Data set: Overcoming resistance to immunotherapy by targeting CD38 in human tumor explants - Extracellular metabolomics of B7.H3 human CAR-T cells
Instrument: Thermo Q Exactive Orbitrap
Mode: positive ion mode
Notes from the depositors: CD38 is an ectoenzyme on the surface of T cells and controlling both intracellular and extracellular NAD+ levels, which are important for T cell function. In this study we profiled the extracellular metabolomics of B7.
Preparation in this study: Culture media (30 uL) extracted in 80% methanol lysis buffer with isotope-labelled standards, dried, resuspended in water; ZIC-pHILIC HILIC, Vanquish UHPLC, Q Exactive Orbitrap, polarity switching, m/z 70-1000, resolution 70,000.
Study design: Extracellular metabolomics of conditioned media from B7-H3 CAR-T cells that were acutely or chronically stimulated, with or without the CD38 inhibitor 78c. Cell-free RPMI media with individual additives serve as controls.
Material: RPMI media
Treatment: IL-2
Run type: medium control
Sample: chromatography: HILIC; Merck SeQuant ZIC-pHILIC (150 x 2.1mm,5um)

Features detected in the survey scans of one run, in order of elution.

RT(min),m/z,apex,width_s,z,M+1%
7.14,174.088,3.4e5,7,-,-
7.14,196.064,3.0e5,7,-,-
7.14,180.087,2.4e5,16,-,-
7.16,96.081,2.1e6,11,-,-
7.16,157.061,1.6e6,9,-,-
7.16,395.097,1.6e6,7,1,15
7.16,109.076,1.2e6,10,-,-
7.16,353.119,6.0e5,11,-,-
7.16,70.065,5.8e5,6,-,-
7.16,343.091,4.9e5,8,-,-
7.16,332.078,4.1e5,8,-,-
7.16,126.055,4.0e5,13,-,-
7.16,125.084,3.9e5,7,-,-
7.16,100.076,3.3e5,15,-,-
7.18,159.113,2.2e6,11,-,-
7.18,283.117,1.3e6,10,1,21
7.18,123.097,9.6e5,10,-,-
7.18,160.043,3.8e5,13,-,-
7.18,76.088,2.4e5,10,-,-
7.19,119.084,1.9e6,11,-,-
7.19,170.118,1.4e6,16,-,-
7.19,356.218,9.4e5,9,-,-
7.19,402.213,8.5e5,7,-,-
7.19,125.071,8.5e5,21,-,-
7.19,260.124,4.9e5,8,-,-
7.19,73.078,4.6e5,6,-,-
7.19,200.201,2.7e5,10,-,-
7.21,267.123,1.2e6,10,-,-
7.21,117.068,9.9e5,7,-,-
7.21,118.051,9.1e5,6,-,-
7.23,118.120,1.2e6,10,-,-
7.23,214.108,4.3e5,16,-,-
7.23,336.177,3.4e5,6,-,-
7.23,249.112,3.3e5,11,-,-
7.25,300.105,1.4e6,12,-,-
7.25,242.102,1.3e6,9,-,-
7.25,216.098,4.7e5,13,-,-
7.25,205.082,2.6e5,10,-,-
7.27,156.102,2.6e6,15,1,9
7.27,127.050,2.0e6,8,-,-
7.27,245.150,1.7e6,16,-,-
7.27,232.118,8.6e5,14,-,-
7.27,382.097,7.9e5,8,-,-
7.27,245.124,7.5e5,15,-,-
7.27,304.120,5.2e5,8,-,-
7.27,187.108,4.4e5,12,-,-
7.27,145.061,3.0e5,6,-,-
7.31,310.113,1.2e6,14,-,-
7.31,332.095,1.2e6,13,-,-
7.31,102.055,8.3e5,15,-,-
7.31,146.118,3.6e5,13,-,-
7.33,116.057,2.2e6,7,-,-
7.33,116.077,1.7e6,18,-,-
7.33,91.736,2.8e5,15,-,-
7.33,71.072,2.5e5,6,-,-
7.35,121.088,7.2e5,12,-,-
7.35,221.092,6.7e5,18,-,-
7.35,231.076,5.8e5,9,-,-
7.35,138.053,4.7e5,13,-,-
7.37,186.088,6.9e5,9,-,-
7.37,425.177,3.1e5,12,-,-
7.41,241.155,2.6e6,17,1,21
7.41,160.035,1.1e6,14,-,-
7.41,116.049,7.3e5,13,-,-
7.41,122.080,7.2e5,9,-,-
7.41,124.089,2.9e5,9,-,-
7.42,157.097,2.3e6,18,-,-
7.42,116.063,1.9e6,16,-,-
7.42,194.048,5.1e5,20,-,-
7.44,116.039,1.7e6,10,-,-
7.44,116.082,1.4e6,13,-,-
7.44,116.059,1.2e6,12,-,-
7.44,231.134,7.1e5,17,-,-
7.46,116.085,1.0e6,6,-,-
7.46,116.087,7.0e5,17,-,-
7.46,160.097,5.7e5,17,-,-
7.48,202.180,4.8e5,76,-,-
7.48,354.202,3.6e5,20,-,-
7.52,378.140,1.5e6,10,1,20
7.52,327.158,1.0e6,22,-,-
7.52,184.061,1.0e6,13,-,-
7.52,269.074,6.0e5,15,-,-
7.52,111.055,4.6e5,53,-,-
7.52,217.118,4.0e5,16,-,-
7.52,186.149,3.5e5,26,-,-
7.52,191.111,3.3e5,20,-,-
7.52,125.090,2.9e5,20,-,-
7.54,257.125,4.1e5,25,-,-
7.54,211.106,3.6e5,10,-,-
7.54,211.072,3.5e5,8,-,-
7.56,202.071,6.8e5,35,-,-
7.56,289.073,3.7e5,18,-,-
7.58,184.072,8.4e5,14,-,-
7.58,187.071,7.2e5,22,-,-
7.58,123.041,6.9e5,21,-,-
7.60,226.045,1.8e6,15,-,-
7.60,381.137,4.9e5,22,-,-
7.60,160.108,4.1e5,13,-,-
7.60,219.134,2.7e5,13,-,-
7.62,444.150,2.3e6,13,-,-
